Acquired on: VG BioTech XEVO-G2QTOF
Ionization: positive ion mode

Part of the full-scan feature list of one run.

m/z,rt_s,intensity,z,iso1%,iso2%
143.959,675,1.1e2,-,-,-
442.230,675,1.8e2,-,-,-
97.966,675,1.2e2,-,-,-
265.255,675,1.1e2,-,-,-
441.226,676,3.4e2,-,-,-
385.353,676,2.6e2,-,-,-
267.273,676,1.6e2,-,-,-
354.414,676,1.6e2,-,-,-
143.124,676,1.3e2,-,-,-
140.996,676,1.3e2,-,-,-
142.956,676,1.2e2,-,-,-
423.305,677,2.5e2,-,-,-
293.211,677,2.3e2,-,-,-
139.996,677,1.1e2,-,-,-
383.185,677,1.1e2,-,-,-
381.167,678,1.2e2,-,-,-
565.147,679,3.7e2,-,-,-
283.264,679,1.9e2,-,-,-
399.191,679,1.2e2,-,-,-
289.141,680,3.6e2,-,-,-
200.164,680,3.3e2,-,-,-
254.151,680,2.5e2,-,-,-
251.186,680,1.7e2,-,-,-
198.155,680,1.6e2,-,-,-
395.215,680,1.6e2,-,-,-
353.195,680,1.1e2,-,-,-
297.237,680,1.1e2,-,-,-
112.085,682,3.4e2,-,-,-
367.183,682,1.8e2,-,-,-
200.997,682,2.9e2,-,-,-
170.981,682,2.1e2,-,-,-
186.984,682,2.0e2,-,-,-
363.152,682,1.2e2,-,-,-
479.312,682,1.2e2,-,-,-
70.066,682,1.1e2,-,-,-
611.175,682,1.1e2,-,-,-
631.109,682,1.0e2,-,-,-
245.114,683,3.1e2,-,-,-
279.231,683,2.3e2,-,-,-
186.976,683,1.4e2,-,-,-
